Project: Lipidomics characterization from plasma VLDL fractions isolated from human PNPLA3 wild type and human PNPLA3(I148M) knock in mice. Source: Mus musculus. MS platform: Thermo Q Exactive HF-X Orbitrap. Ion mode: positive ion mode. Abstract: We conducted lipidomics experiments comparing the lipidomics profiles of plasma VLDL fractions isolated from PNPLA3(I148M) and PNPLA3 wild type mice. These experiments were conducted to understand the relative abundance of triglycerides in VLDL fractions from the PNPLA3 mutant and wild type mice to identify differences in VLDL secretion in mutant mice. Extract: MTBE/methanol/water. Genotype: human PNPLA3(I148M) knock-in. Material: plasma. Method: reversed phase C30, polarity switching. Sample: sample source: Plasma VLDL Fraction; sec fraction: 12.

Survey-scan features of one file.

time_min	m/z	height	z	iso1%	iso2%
20.49	746.660	2.1e5	-	-	-
20.49	257.136	1.6e5	-	-	-
20.49	466.375	1.5e5	-	-	-
20.49	277.202	1.4e5	-	-	-
20.49	429.319	1.3e5	-	-	-
20.49	325.260	1.1e5	-	-	-
20.50	942.704	2.1e5	-	-	-
20.50	941.703	2.1e5	-	-	-
20.50	232.154	2.0e5	-	-	-
20.50	221.101	2.0e5	-	-	-
20.50	928.739	1.8e5	-	-	-
20.50	263.187	1.6e5	-	-	-
20.50	341.230	1.5e5	-	-	-
20.50	518.260	1.5e5	-	-	-
20.52	288.253	3.5e5	-	-	-
20.52	313.117	2.3e5	-	-	-
20.52	953.897	1.5e5	-	-	-
20.52	444.323	1.4e5	-	-	-
20.52	277.069	1.3e5	-	-	-
20.52	668.618	1.2e5	-	-	-
20.53	770.690	2.2e5	-	-	-
20.53	791.689	1.4e5	-	-	-
20.53	222.171	1.3e5	-	-	-
20.55	213.110	3.7e5	-	-	-
20.55	204.159	1.7e5	-	-	-
20.55	240.108	1.4e5	-	-	-
20.56	884.771	2.8e5	1	71	-
20.56	255.075	2.4e5	-	-	-
20.56	419.315	1.6e5	-	-	-
20.56	243.181	1.5e5	-	-	-
20.56	476.307	1.4e5	-	-	-
20.56	407.335	1.3e5	-	-	-
20.56	440.385	1.1e5	-	-	-
20.58	443.183	3.5e5	-	-	-
20.58	551.241	2.2e5	-	-	-
20.58	372.280	1.8e5	-	-	-
20.58	321.264	1.7e5	-	-	-
20.58	438.228	1.4e5	-	-	-
20.58	210.085	1.3e5	-	-	-
20.59	265.127	1.4e5	-	-	-
20.61	360.323	1.4e5	-	-	-
20.62	323.145	2.1e5	-	-	-
20.62	844.740	2.1e5	-	-	-
20.62	801.495	1.6e5	-	-	-
20.62	248.112	1.3e5	-	-	-
20.62	659.514	1.1e5	-	-	-
20.64	344.176	3.3e5	-	-	-
20.64	740.577	1.7e5	-	-	-
20.64	335.978	1.4e5	-	-	-
20.64	201.123	1.4e5	-	-	-
20.64	258.156	1.3e5	-	-	-
20.64	279.144	1.2e5	-	-	-
20.65	337.234	2.2e5	-	-	-
20.65	278.160	1.8e5	-	-	-
20.65	281.160	1.5e5	-	-	-
20.65	286.238	1.5e5	-	-	-
20.65	413.324	1.2e5	-	-	-
20.66	343.224	2.0e5	-	-	-
20.66	323.182	1.9e5	-	-	-
20.66	204.124	1.7e5	-	-	-
20.66	267.157	1.6e5	-	-	-
20.66	432.238	1.3e5	-	-	-
20.66	335.219	1.3e5	-	-	-
20.68	794.723	2.5e5	1	74	-
20.68	950.805	2.2e5	-	-	-
20.68	341.112	1.8e5	-	-	-
20.68	224.875	1.7e5	-	-	-
20.68	378.321	1.3e5	-	-	-
20.68	224.150	1.3e5	-	-	-
20.69	993.824	3.1e5	1	77	-
20.69	201.160	2.2e5	-	-	-
20.69	345.188	2.1e5	-	-	-
20.69	231.120	1.7e5	-	-	-
20.69	321.264	1.3e5	-	-	-
20.69	251.125	1.2e5	-	-	-
20.71	661.661	2.3e5	-	-	-
20.71	293.197	1.2e5	-	-	-
20.72	266.147	1.4e5	-	-	-
20.74	263.125	3.0e5	-	-	-
20.74	243.181	1.8e5	-	-	-
20.74	469.393	1.7e5	-	-	-
20.74	278.269	1.6e5	-	-	-
20.74	252.181	1.6e5	-	-	-
20.74	293.172	1.4e5	-	-	-
20.74	219.124	1.3e5	-	-	-
20.74	644.494	1.3e5	-	-	-
20.74	440.314	1.2e5	-	-	-
20.74	765.720	1.2e5	-	-	-
20.75	268.102	2.0e5	-	-	-
20.75	295.213	1.9e5	-	-	-
20.75	229.105	1.5e5	-	-	-
20.77	589.603	3.5e5	-	-	-
20.77	272.970	2.3e5	-	-	-
20.77	311.256	2.1e5	-	-	-
20.77	825.695	2.0e5	-	-	-
20.77	283.213	1.9e5	-	-	-
20.77	311.183	1.9e5	-	-	-
20.77	791.690	1.7e5	-	-	-
20.77	432.281	1.6e5	-	-	-
20.77	288.130	1.4e5	-	-	-
